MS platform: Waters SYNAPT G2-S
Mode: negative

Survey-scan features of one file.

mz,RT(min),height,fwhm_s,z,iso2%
101.024,0.76,1.6e3,12,-,-
168.980,0.76,1.0e3,12,-,-
145.061,0.76,8.8e2,40,-,-
115.003,0.85,1.6e3,13,-,-
119.034,0.85,8.5e2,29,-,-
145.014,0.85,8.0e2,13,-,-
403.005,0.91,1.0e3,20,-,-
136.891,0.91,8.5e2,17,-,-
551.137,0.91,6.6e2,15,-,-
293.031,0.99,1.1e3,20,-,-
180.033,0.99,1.0e3,15,-,-
168.889,0.99,7.5e2,20,-,-
467.082,0.99,6.9e2,20,-,-
213.000,1.04,1.6e3,17,-,-
418.982,1.04,1.2e3,12,-,-
248.966,1.04,1.2e3,28,-,-
292.955,1.04,1.0e3,20,-,-
199.940,1.04,8.0e2,20,-,-
314.936,1.04,7.8e2,28,-,-
280.987,1.04,7.2e2,32,-,-
324.927,1.04,6.9e2,25,-,-
194.959,1.10,1.6e3,20,-,-
451.100,1.10,1.4e3,15,-,-
424.041,1.10,1.3e3,12,-,-
173.081,1.10,8.4e2,20,-,-
270.948,1.10,8.3e2,23,-,-
270.958,1.10,5.9e2,28,-,-
187.024,1.10,4.6e2,23,-,-
212.000,1.10,4.3e2,37,-,-
188.056,1.18,1.6e3,12,-,-
233.011,1.18,1.2e3,12,-,-
458.974,1.18,6.0e2,20,-,-
180.912,1.18,5.0e2,36,-,-
218.987,1.18,3.8e2,32,-,-
287.040,1.24,1.6e3,16,-,-
418.102,1.24,1.6e3,16,-,-
157.013,1.24,1.2e3,28,-,-
206.987,1.24,1.1e3,16,-,-
197.067,1.24,1.1e3,16,-,-
225.061,1.24,1.1e3,16,-,-
206.047,1.24,1.0e3,20,-,-
422.003,1.24,9.1e2,28,-,-
107.050,1.24,2.3e2,28,-,-
323.034,1.32,1.4e3,16,-,-
123.008,1.32,9.6e2,20,-,-
186.928,1.32,6.2e2,40,-,-
219.844,1.32,3.0e2,25,-,-
355.996,1.38,1.1e3,20,-,-
184.061,1.38,9.3e2,20,-,-
149.046,1.38,5.8e2,16,-,-
172.061,1.38,5.6e2,33,-,-
317.046,1.38,2.8e2,40,-,-
344.074,1.46,1.4e3,16,-,-
133.050,1.46,1.2e3,43,-,-
244.026,1.46,1.1e3,35,-,-
296.967,1.46,6.4e2,36,-,-
250.036,1.46,6.4e2,35,-,-
234.005,1.46,6.1e2,20,-,-
347.057,1.46,5.7e2,23,-,-
392.054,1.46,5.2e2,16,-,-
183.026,1.46,4.9e2,20,-,-
331.005,1.46,4.8e2,20,-,-
102.056,1.51,1.5e3,12,-,-
235.071,1.51,4.9e2,23,-,-
178.017,1.51,4.7e2,43,-,-
174.955,1.57,1.1e3,15,-,-
155.034,1.57,8.9e2,23,-,-
341.128,1.57,7.7e2,15,-,-
231.049,1.57,5.6e2,16,-,-
112.985,1.57,5.5e2,23,-,-
145.930,1.57,4.9e2,32,-,-
409.029,1.57,3.6e2,28,-,-
366.024,1.65,1.2e3,12,-,-
290.030,1.65,1.1e3,12,-,-
187.107,1.65,1.0e3,44,-,-
482.025,1.65,7.5e2,15,-,-
339.124,1.71,1.6e3,16,-,-
300.116,1.71,1.1e3,20,-,-
246.006,1.79,1.5e3,37,-,-
213.086,1.79,1.3e3,41,-,-
276.005,1.79,1.3e3,17,-,-
446.131,1.79,1.2e3,21,-,-
141.019,1.85,1.5e3,17,-,-
262.073,1.85,1.3e3,42,-,-
267.070,1.85,9.5e2,25,-,-
391.119,1.93,1.6e3,20,-,-
293.029,1.93,1.4e3,20,-,-
227.054,1.93,1.3e3,29,-,-
331.064,1.93,1.0e3,25,-,-
417.095,1.93,9.1e2,29,-,-
180.065,1.93,8.0e2,42,-,-
294.061,1.93,7.4e2,32,-,-
403.117,1.99,1.7e3,24,-,-
341.142,1.99,1.5e3,24,-,-
428.112,1.99,1.4e3,20,-,-
431.147,2.05,1.6e3,16,-,-
385.071,2.05,1.5e3,29,-,-
437.100,2.05,1.1e3,41,-,-
427.080,2.05,8.2e2,32,-,-
219.121,2.05,8.1e2,29,-,-
453.094,2.13,1.3e3,24,-,-
103.004,2.27,1.5e3,41,-,-
251.054,2.27,1.2e3,32,-,-
437.158,2.33,1.4e3,16,-,-
257.100,2.33,1.3e3,25,-,-
391.155,2.33,1.1e3,34,-,-
373.144,2.33,9.5e2,70,-,-
419.148,2.41,1.4e3,62,-,-
221.043,2.41,1.3e3,37,-,-
381.076,2.41,1.2e3,29,-,-
299.018,2.41,1.1e3,42,-,-
441.131,2.41,9.8e2,49,-,-
457.163,2.41,6.3e2,25,-,-
443.151,2.47,1.5e3,12,-,-
449.099,2.47,6.3e2,41,-,-
398.111,2.47,5.5e2,32,-,-
285.131,2.53,1.7e3,45,-,-
445.200,2.53,1.6e3,74,1,-
169.086,2.53,1.0e3,33,-,-
235.058,2.53,9.0e2,45,-,-
281.098,2.53,6.0e2,70,-,-
519.139,2.61,1.5e3,21,-,-
429.168,2.61,1.0e3,61,-,-
351.066,2.61,7.6e2,21,-,-
343.043,2.61,7.3e2,40,-,-
463.116,2.61,6.4e2,25,-,-
472.119,2.67,9.3e2,20,-,-
603.157,2.67,5.6e2,32,-,-
307.136,2.75,1.6e3,25,-,-
483.135,2.75,5.0e2,37,-,-
417.076,2.75,4.6e2,21,-,-
333.113,2.80,1.5e3,17,-,-
409.106,2.80,1.3e3,40,-,-
525.224,2.80,1.1e3,32,-,-
187.096,2.80,8.9e2,24,-,-
477.096,2.80,7.9e2,52,-,-
167.019,2.80,3.8e2,29,-,-
496.178,2.88,1.4e3,20,-,-
533.155,2.88,1.2e3,24,-,-
215.128,2.88,9.6e2,37,-,-
308.113,2.88,9.1e2,25,-,-
465.092,2.88,8.8e2,40,-,-
221.515,2.88,7.9e2,20,-,-
407.093,2.88,4.6e2,20,-,-
283.115,2.94,1.5e3,24,-,-
411.121,2.94,1.1e3,45,-,-
467.146,3.00,1.6e3,53,-,-
227.127,3.00,1.6e3,42,-,-
229.106,3.00,1.2e3,45,-,-
384.070,3.00,1.1e3,44,-,-
439.064,3.00,9.9e2,15,-,-
251.088,3.00,6.8e2,42,-,-
275.089,3.00,3.3e2,37,-,-
164.071,3.08,1.6e3,49,-,-
231.121,3.08,1.1e3,49,-,-
315.177,3.08,9.0e2,49,-,-
309.130,3.08,4.9e2,65,-,-
213.111,3.08,4.5e2,40,-,-
393.075,3.08,3.5e2,28,-,-
208.061,3.14,1.4e3,32,-,-
333.151,3.14,1.2e3,57,-,-
461.150,3.14,8.6e2,32,-,-
295.113,3.14,8.4e2,35,-,-
285.032,3.14,7.5e2,20,-,-
461.099,3.14,6.1e2,33,-,-
334.129,3.14,4.9e2,28,-,-
431.222,3.22,8.5e2,41,-,-
453.091,3.22,6.7e2,24,-,-
431.113,3.22,5.7e2,20,-,-
382.092,3.22,5.6e2,37,-,-
273.040,3.28,1.6e3,20,-,-
381.111,3.28,1.4e3,49,-,-
393.114,3.28,1.3e3,32,-,-
500.140,3.28,6.5e2,37,-,-
499.209,3.28,6.2e2,33,-,-
269.100,3.36,1.6e3,24,-,-
389.139,3.36,1.1e3,24,-,-
441.168,3.36,1.1e3,45,-,-
244.504,3.36,6.0e2,57,-,-
507.140,3.36,5.2e2,15,-,-
291.083,3.36,5.0e2,20,-,-
252.017,3.36,4.4e2,41,-,-
435.125,3.36,4.1e2,37,-,-
408.046,3.36,3.6e2,68,-,-
637.071,3.42,1.1e3,37,-,-
393.170,3.42,9.4e2,12,-,-
567.119,3.42,8.3e2,25,-,-
151.075,3.42,5.9e2,43,-,-
332.114,3.42,5.4e2,40,-,-
313.162,3.47,1.3e3,15,-,-
357.077,3.47,1.1e3,37,-,-
186.113,3.47,7.8e2,33,-,-
385.216,3.47,5.4e2,28,-,-
427.155,3.47,4.0e2,32,-,-
433.201,3.47,3.6e2,48,-,-
510.988,3.47,3.1e2,33,-,-
271.152,3.55,1.3e3,68,-,-
513.224,3.55,1.2e3,12,-,-
311.019,3.55,1.1e3,13,-,-
585.207,3.55,9.3e2,24,-,-
269.137,3.55,8.9e2,98,-,-
287.183,3.55,5.1e2,37,-,-
419.090,3.55,3.2e2,17,-,-
411.195,3.61,1.4e3,25,-,-
455.182,3.61,1.0e3,28,-,-
193.085,3.61,6.6e2,40,-,-
281.101,3.61,3.6e2,36,-,-
313.034,3.69,9.9e2,68,-,-
449.100,3.69,7.8e2,37,-,-
421.107,3.69,5.3e2,61,-,-
507.200,3.69,4.4e2,21,-,-
233.079,3.69,4.2e2,56,-,-
407.128,3.69,3.7e2,93,-,-
143.935,3.69,2.5e2,61,-,-
392.176,3.75,1.4e3,23,-,-
333.150,3.75,1.4e3,28,-,-
252.009,3.75,5.4e2,48,-,-
331.134,3.75,4.6e2,28,-,-
422.061,3.75,4.1e2,36,-,-
527.108,3.75,3.7e2,33,-,-
253.007,3.75,3.1e2,32,-,-
515.202,3.83,7.7e2,23,-,-
261.074,3.83,4.4e2,52,-,-
131.034,3.83,3.2e2,20,-,-
149.060,3.89,1.6e3,20,-,-
229.143,3.89,1.3e3,20,-,-
593.177,3.89,1.3e3,25,1,-
377.140,3.89,1.3e3,20,-,-
317.191,3.89,7.2e2,41,-,-
171.102,3.89,6.2e2,23,-,-
164.927,3.89,2.0e2,20,-,-
479.108,3.94,9.6e2,20,-,-
533.120,3.94,8.4e2,68,-,-
547.135,3.94,5.8e2,52,-,-
293.099,3.94,5.6e2,28,-,-
447.183,3.94,5.4e2,40,-,-
475.112,3.94,3.3e2,35,-,-
457.127,4.02,1.6e3,20,-,-
495.102,4.02,9.8e2,20,-,-
107.050,4.02,4.8e2,56,-,-
457.198,4.02,4.8e2,33,-,-
242.995,4.08,1.3e3,25,-,-
313.123,4.08,1.2e3,25,-,-
445.201,4.16,1.7e3,16,-,-
245.009,4.16,1.4e3,13,-,-
471.177,4.16,1.2e3,48,1,-
540.202,4.16,1.2e3,16,-,-
450.198,4.16,8.3e2,48,-,-
511.135,4.16,3.2e2,25,-,-
451.116,4.22,6.7e2,20,-,-
510.990,4.22,3.0e2,20,-,-
240.902,4.22,2.9e2,60,-,-
441.138,4.30,1.6e3,20,-,-
411.120,4.30,1.4e3,15,-,-
539.239,4.30,1.1e3,28,-,-
309.128,4.30,9.3e2,20,-,-
287.051,4.30,6.3e2,36,-,-
281.136,4.30,2.2e2,28,-,-
431.184,4.36,1.2e3,68,1,-
271.114,4.36,8.7e2,36,-,-
541.257,4.36,8.1e2,36,-,-
349.181,4.36,3.9e2,48,-,-
267.022,4.36,2.9e2,32,-,-
307.114,4.41,2.3e2,25,-,-
183.101,4.49,1.3e3,20,-,-
201.112,4.49,1.2e3,43,-,-
443.146,4.49,1.1e3,20,-,-
427.114,4.49,1.1e3,25,-,-
315.177,4.49,5.7e2,28,-,-
251.088,4.49,5.1e2,45,-,-
399.141,4.49,3.3e2,40,-,-
389.139,4.55,1.4e3,23,-,-
259.024,4.55,1.3e3,32,-,-
339.138,4.55,7.2e2,32,-,-
497.192,4.55,6.3e2,25,-,-
260.015,4.55,6.0e2,61,-,-
541.177,4.55,4.1e2,36,-,-
329.098,4.55,4.1e2,33,-,-
539.020,4.55,2.7e2,113,-,-
285.077,4.63,1.5e3,17,-,-
443.167,4.63,1.1e3,32,-,-
334.127,4.63,7.6e2,40,-,-
157.013,4.63,7.0e2,32,-,-
445.196,4.69,1.5e3,17,-,-
387.197,4.69,1.4e3,17,-,-
285.167,4.69,1.0e3,32,-,-
155.107,4.77,1.5e3,12,-,-
495.137,4.77,1.2e3,20,-,-
353.068,4.77,9.4e2,12,-,-
415.117,4.77,3.9e2,25,-,-
457.164,4.77,3.2e2,76,-,-
452.914,4.77,3.0e2,68,-,-
283.152,4.77,2.0e2,40,-,-
549.223,4.83,1.3e3,15,-,-
310.928,4.83,5.4e2,28,-,-
463.208,4.83,4.1e2,23,-,-
264.978,4.83,2.7e2,15,-,-
497.088,4.88,1.3e3,25,-,-
405.106,4.88,1.2e3,20,-,-
282.988,4.88,8.8e2,28,-,-
257.137,4.96,3.0e2,45,-,-
388.199,5.02,8.9e2,36,-,-
289.881,5.02,8.5e2,56,-,-
304.910,5.02,4.8e2,73,-,-
397.853,5.02,4.1e2,117,-,-
186.928,5.02,3.5e2,64,-,-
167.918,5.02,2.2e2,65,-,-
247.096,5.02,2.2e2,25,-,-
495.175,5.02,2.1e2,28,-,-
130.966,5.10,1.4e3,189,-,-
337.197,5.10,1.4e3,28,-,-
519.141,5.10,1.1e3,25,-,-
371.895,5.10,3.0e2,56,-,-
175.958,5.10,2.8e2,60,-,-
164.926,5.10,1.7e2,32,-,-
343.114,5.16,1.6e3,16,-,-
389.139,5.16,1.5e3,13,-,-
417.132,5.16,1.1e3,16,-,-
411.121,5.16,1.1e3,16,-,-
253.104,5.16,3.8e2,16,-,-
102.957,5.16,3.6e2,52,-,-
254.922,5.16,2.9e2,73,-,-
352.848,5.16,2.9e2,56,-,-
158.978,5.16,2.0e2,32,-,-
535.164,5.24,5.4e2,28,-,-
445.163,5.24,5.0e2,25,-,-
378.911,5.24,4.9e2,36,-,-
427.116,5.24,2.9e2,23,-,-
240.907,5.24,1.8e2,25,-,-
232.057,5.24,1.6e2,28,-,-
325.088,5.30,6.1e2,32,-,-
415.153,5.30,5.9e2,25,-,-
207.929,5.30,5.1e2,80,-,-
384.929,5.30,3.8e2,60,-,-
521.150,5.30,2.7e2,48,-,-
454.170,5.30,2.3e2,28,-,-
520.900,5.30,1.9e2,23,-,-
162.892,5.30,1.9e2,45,-,-
159.893,5.30,1.3e2,25,-,-
453.078,5.35,1.4e3,12,-,-
151.922,5.35,8.5e2,69,-,-
239.090,5.35,6.8e2,20,-,-
365.881,5.35,3.1e2,45,-,-
149.907,5.35,2.7e2,48,-,-
240.902,5.35,2.7e2,28,-,-
396.996,5.35,2.2e2,28,-,-
274.109,5.43,1.2e3,16,-,-
409.141,5.43,1.1e3,25,-,-
195.911,5.43,9.7e2,88,-,-
497.153,5.43,6.1e2,32,-,-
190.928,5.43,2.7e2,43,-,-
329.867,5.43,1.9e2,25,-,-
155.107,5.49,1.7e3,36,-,-
385.162,5.49,1.7e3,16,-,-
402.136,5.49,1.3e3,21,-,-
485.158,5.49,8.4e2,25,-,-
242.941,5.49,7.5e2,56,-,-
291.082,5.49,2.9e2,32,-,-
530.096,5.49,2.7e2,28,-,-
320.149,5.57,1.2e3,16,-,-
248.958,5.57,1.1e3,162,-,-
316.943,5.57,8.0e2,96,-,-
146.960,5.57,7.3e2,133,-,-
476.215,5.57,7.2e2,16,-,-
477.165,5.57,7.1e2,36,-,-
289.064,5.57,4.7e2,21,-,-
543.195,5.57,3.1e2,20,-,-
441.160,5.63,1.7e3,16,-,-
619.061,5.63,1.1e3,20,-,-
317.875,5.63,4.2e2,149,-,-
339.862,5.63,3.1e2,85,-,-
383.130,5.71,1.5e3,15,-,-
185.117,5.71,1.4e3,23,-,-
157.012,5.71,3.7e2,23,-,-
359.110,5.76,1.1e3,20,-,-
409.216,5.76,5.4e2,24,-,-
194.904,5.76,4.6e2,118,-,-
483.137,5.82,1.7e3,20,-,-
451.151,5.82,1.7e3,15,1,-
258.017,5.82,1.3e3,48,2,-
389.173,5.82,9.2e2,32,-,-
209.117,5.82,4.5e2,12,-,-
367.207,5.90,1.4e3,17,-,-
419.130,5.90,7.1e2,20,-,-
407.126,5.90,3.9e2,33,-,-
229.143,5.96,1.5e3,17,-,-
409.143,5.96,1.3e3,28,-,-
383.202,5.96,1.1e3,28,-,-
445.163,5.96,7.4e2,44,-,-
285.131,5.96,6.8e2,20,-,-
243.877,5.96,6.1e2,73,-,-
325.126,5.96,6.0e2,28,-,-
415.226,5.96,5.4e2,17,-,-
465.133,5.96,3.0e2,28,-,-
429.132,6.04,1.5e3,32,-,-
491.203,6.04,1.1e3,17,-,-
421.199,6.04,1.0e3,20,-,-
513.186,6.04,7.1e2,42,-,-
449.100,6.04,4.7e2,40,-,-
444.189,6.04,4.6e2,24,-,-
